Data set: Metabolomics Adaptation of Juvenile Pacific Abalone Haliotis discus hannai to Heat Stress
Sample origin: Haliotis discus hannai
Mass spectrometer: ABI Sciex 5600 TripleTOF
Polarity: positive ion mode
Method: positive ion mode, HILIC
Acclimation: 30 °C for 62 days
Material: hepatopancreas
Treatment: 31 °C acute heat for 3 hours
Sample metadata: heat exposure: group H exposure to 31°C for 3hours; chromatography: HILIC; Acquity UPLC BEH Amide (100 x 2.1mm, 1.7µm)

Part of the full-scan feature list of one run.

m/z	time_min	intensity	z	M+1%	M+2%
461.200	2.40	3.2e3	-	-	-
170.079	2.42	1.5e4	-	-	-
111.043	2.42	1.4e4	-	-	-
188.091	2.42	8.7e3	-	-	-
311.046	2.42	8.5e3	1	14	-
174.050	2.42	3.3e3	-	-	-
126.054	2.42	2.8e3	-	-	-
355.159	2.43	6.8e3	1	25	-
280.161	2.43	6.4e3	-	-	-
152.044	2.43	5.2e3	-	-	-
377.141	2.43	2.6e3	-	-	-
393.246	2.44	1.3e4	-	-	-
159.111	2.44	1.2e4	-	-	-
187.106	2.44	1.0e4	-	-	-
204.133	2.44	6.2e3	-	-	-
764.283	2.44	5.6e3	-	-	-
388.041	2.44	2.9e3	-	-	-
338.169	2.44	2.9e3	-	-	-
464.372	2.44	2.9e3	1	30	-
502.386	2.46	1.5e4	-	-	-
357.212	2.46	1.3e4	1	18	-
462.355	2.46	1.2e4	1	27	-
372.267	2.46	1.0e4	-	-	-
762.488	2.46	6.9e3	1	46	-
511.300	2.46	4.7e3	-	-	-
551.264	2.46	4.0e3	-	-	-
728.481	2.46	3.8e3	-	-	-
311.304	2.46	2.5e3	-	-	-
480.402	2.47	2.7e4	1	30	-
329.056	2.47	2.5e4	1	12	-
130.158	2.47	2.4e4	1	11	-
361.028	2.47	1.7e4	1	12	-
523.241	2.47	9.5e3	1	25	-
885.015	2.47	5.2e3	1	29	-
726.466	2.47	4.6e3	1	45	-
510.217	2.47	4.3e3	-	-	-
493.292	2.47	4.3e3	-	-	-
532.198	2.47	3.4e3	-	-	-
688.413	2.47	3.1e3	-	-	-
377.005	2.47	3.0e3	-	-	-
750.980	2.47	2.9e3	-	-	-
529.248	2.47	2.8e3	-	-	-
184.132	2.47	2.6e3	-	-	-
234.975	2.47	2.5e3	-	-	-
232.128	2.48	1.8e4	1	11	-
375.127	2.48	5.5e3	-	-	-
567.283	2.48	4.8e3	-	-	-
219.112	2.48	4.4e3	-	-	-
234.042	2.48	3.8e3	-	-	-
706.499	2.48	3.6e3	1	44	-
531.310	2.48	3.6e3	-	-	-
382.987	2.48	3.2e3	-	-	-
765.286	2.48	2.9e3	-	-	-
166.071	2.49	2.6e4	-	-	-
141.065	2.49	1.7e4	-	-	-
288.288	2.49	1.2e4	1	18	-
766.297	2.49	8.1e3	1	43	19
478.386	2.49	7.4e3	1	29	-
503.390	2.49	5.0e3	-	-	-
436.340	2.49	3.9e3	-	-	-
381.174	2.49	3.7e3	-	-	-
650.470	2.49	3.7e3	1	43	-
225.158	2.49	3.6e3	-	-	-
394.249	2.49	3.3e3	-	-	-
562.348	2.49	2.9e3	1	31	-
254.110	2.49	2.7e3	-	-	-
260.072	2.51	9.5e3	1	23	-
468.403	2.51	7.9e3	-	-	-
472.340	2.51	3.4e3	1	37	-
445.300	2.52	1.1e4	-	-	-
460.339	2.52	1.1e4	1	33	-
262.138	2.52	1.0e4	-	-	-
119.033	2.52	8.5e3	-	-	-
244.128	2.52	6.3e3	-	-	-
326.181	2.52	6.1e3	-	-	-
150.076	2.52	5.7e3	-	-	-
612.367	2.52	4.0e3	1	44	-
362.229	2.52	3.9e3	-	-	-
505.252	2.52	2.6e3	-	-	-
680.481	2.53	8.1e3	1	43	-
442.385	2.53	4.7e3	-	-	-
282.117	2.54	8.6e3	1	18	19
498.398	2.54	7.6e3	1	33	-
556.300	2.54	5.3e3	-	-	-
475.323	2.56	2.4e4	-	-	-
408.307	2.56	1.2e4	1	34	-
530.284	2.56	1.1e4	1	26	-
151.085	2.56	3.6e3	-	-	-
382.181	2.56	3.3e3	-	-	-
320.179	2.56	3.1e3	-	-	-
438.355	2.56	3.0e3	-	-	-
152.069	2.56	2.9e3	-	-	-
301.214	2.56	2.7e3	-	-	-
844.545	2.56	2.5e3	1	47	-
652.452	2.57	1.5e4	1	33	7
216.071	2.57	1.5e4	-	-	-
594.375	2.57	8.5e3	1	25	-
508.336	2.57	6.4e3	-	-	-
169.095	2.57	4.9e3	-	-	-
168.952	2.57	2.9e3	-	-	-
